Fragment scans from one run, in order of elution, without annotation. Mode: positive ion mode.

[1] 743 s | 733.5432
| m/z | rel. int. |
|---|---|
| 158.960 | 317 |
| 174.933 | 215 |
| 193.046 | 836 |
| 226.950 | 999 |
| 228.957 | 219 |
| 277.143 | 727 |
| 294.930 | 329 |
| 311.007 | 219 |
| 362.926 | 260 |
| 363.933 | 227 |
| 430.913 | 999 |
| 460.274 | 219 |
| 491.299 | 333 |
| 498.892 | 260 |
| 566.893 | 305 |
| 687.442 | 301 |
| 688.445 | 585 |
| 697.540 | 236 |

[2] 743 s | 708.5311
| m/z | rel. int. |
|---|---|
| 226.952 | 156 |
| 371.152 | 105 |
| 430.913 | 171 |
| 439.202 | 232 |
| 495.267 | 999 |
| 496.268 | 467 |
| 497.279 | 98 |
| 551.327 | 543 |
| 552.336 | 209 |
| 607.396 | 158 |
| 608.387 | 99 |
| 663.454 | 621 |
| 664.459 | 383 |
| 688.522 | 86 |
| 705.145 | 101 |
| 705.489 | 126 |
| 706.488 | 102 |
| 706.679 | 99 |

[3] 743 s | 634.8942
| m/z | rel. int. |
|---|---|
| 156.991 | 127 |
| 158.963 | 570 |
| 191.988 | 112 |
| 226.951 | 999 |
| 227.958 | 136 |
| 362.926 | 878 |
| 363.931 | 108 |
| 364.924 | 148 |
| 366.905 | 105 |
| 430.913 | 747 |
| 431.925 | 164 |
| 482.527 | 282 |
| 484.527 | 99 |
| 493.400 | 103 |
| 498.902 | 228 |
| 504.783 | 93 |
| 566.900 | 95 |
| 632.502 | 106 |

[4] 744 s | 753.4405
| m/z | rel. int. |
|---|---|
| 226.952 | 87 |
| 299.121 | 73 |
| 551.323 | 70 |
| 685.437 | 998 |
| 686.435 | 235 |
| 687.444 | 116 |
| 694.340 | 92 |
| 709.379 | 999 |
| 710.382 | 568 |
| 711.380 | 911 |
| 712.381 | 233 |
| 713.389 | 92 |
| 726.462 | 100 |
| 727.464 | 64 |
| 750.399 | 66 |
| 751.417 | 66 |
| 751.550 | 66 |
| 753.433 | 100 |

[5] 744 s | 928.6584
| m/z | rel. int. |
|---|---|
| 226.949 | 156 |
| 263.125 | 370 |
| 265.129 | 154 |
| 498.908 | 204 |
| 529.256 | 143 |
| 547.269 | 139 |
| 561.298 | 165 |
| 573.254 | 156 |
| 577.280 | 489 |
| 578.288 | 464 |
| 579.299 | 148 |
| 604.265 | 185 |
| 605.269 | 288 |
| 606.278 | 229 |
| 649.323 | 791 |
| 650.337 | 875 |
| 651.336 | 999 |
| 652.336 | 420 |

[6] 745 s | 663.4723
| m/z | rel. int. |
|---|---|
| 158.962 | 280 |
| 226.948 | 522 |
| 294.948 | 150 |
| 311.291 | 155 |
| 362.926 | 341 |
| 383.139 | 266 |
| 430.915 | 280 |
| 439.205 | 999 |
| 440.208 | 211 |
| 456.835 | 166 |
| 495.266 | 863 |
| 495.341 | 150 |
| 496.268 | 583 |
| 511.567 | 205 |
| 551.329 | 361 |
| 607.393 | 405 |
| 608.402 | 250 |
| 661.446 | 161 |

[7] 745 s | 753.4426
| m/z | rel. int. |
|---|---|
| 94.063 | 80 |
| 158.962 | 77 |
| 226.952 | 119 |
| 653.303 | 70 |
| 685.437 | 999 |
| 686.437 | 577 |
| 687.438 | 161 |
| 688.459 | 55 |
| 693.343 | 92 |
| 695.356 | 105 |
| 709.380 | 473 |
| 710.387 | 490 |
| 711.382 | 665 |
| 712.384 | 375 |
| 713.383 | 55 |
| 750.411 | 75 |
| 750.510 | 60 |
| 751.407 | 82 |

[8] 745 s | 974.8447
| m/z | rel. int. |
|---|---|
| 88.944 | 119 |
| 226.949 | 999 |
| 226.997 | 156 |
| 294.937 | 381 |
| 295.083 | 107 |
| 309.128 | 246 |
| 362.923 | 533 |
| 391.102 | 115 |
| 430.914 | 295 |
| 498.892 | 127 |
| 566.887 | 180 |
| 567.910 | 144 |
| 702.394 | 127 |
| 702.865 | 275 |
| 703.402 | 105 |
| 770.848 | 127 |
| 838.844 | 246 |
| 879.127 | 113 |

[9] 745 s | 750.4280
| m/z | rel. int. |
|---|---|
| 362.936 | 99 |
| 419.275 | 35 |
| 430.911 | 60 |
| 685.435 | 812 |
| 686.439 | 327 |
| 687.437 | 45 |
| 693.348 | 117 |
| 695.342 | 58 |
| 695.522 | 35 |
| 709.380 | 999 |
| 709.542 | 43 |
| 710.268 | 38 |
| 710.385 | 646 |
| 710.509 | 46 |
| 711.382 | 478 |
| 712.385 | 233 |
| 713.388 | 45 |
| 748.513 | 38 |

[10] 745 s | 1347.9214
| m/z | rel. int. |
|---|---|
| 226.950 | 45 |
| 228.950 | 22 |
| 253.966 | 21 |
| 303.901 | 21 |
| 362.922 | 24 |
| 430.911 | 48 |
| 624.701 | 21 |
| 634.858 | 20 |
| 685.246 | 26 |
| 685.437 | 999 |
| 686.438 | 416 |
| 687.443 | 145 |
| 688.450 | 48 |
| 689.404 | 21 |
| 702.867 | 36 |
| 726.459 | 110 |
| 727.463 | 21 |
| 839.847 | 25 |

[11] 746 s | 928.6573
| m/z | rel. int. |
|---|---|
| 226.947 | 215 |
| 263.123 | 276 |
| 362.924 | 91 |
| 430.908 | 88 |
| 505.281 | 82 |
| 564.292 | 88 |
| 577.284 | 535 |
| 578.283 | 204 |
| 591.316 | 85 |
| 604.268 | 106 |
| 605.270 | 192 |
| 606.282 | 85 |
| 649.328 | 435 |
| 650.333 | 999 |
| 651.335 | 617 |
| 652.332 | 128 |
| 685.435 | 179 |
| 686.436 | 127 |

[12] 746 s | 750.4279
| m/z | rel. int. |
|---|---|
| 226.949 | 47 |
| 362.926 | 50 |
| 446.916 | 36 |
| 685.437 | 560 |
| 686.439 | 284 |
| 687.436 | 54 |
| 688.437 | 31 |
| 693.349 | 46 |
| 694.355 | 72 |
| 695.361 | 38 |
| 703.448 | 35 |
| 709.378 | 999 |
| 710.382 | 642 |
| 711.380 | 597 |
| 712.384 | 229 |
| 713.388 | 45 |
| 726.459 | 53 |
| 727.440 | 37 |

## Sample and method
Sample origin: Cyanobacteria
MS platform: maXis
Preparation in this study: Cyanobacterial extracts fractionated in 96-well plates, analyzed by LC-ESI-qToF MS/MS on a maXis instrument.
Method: LC-ESI-qToF MS/MS, maXis
Data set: Cyanobacteria
Accession: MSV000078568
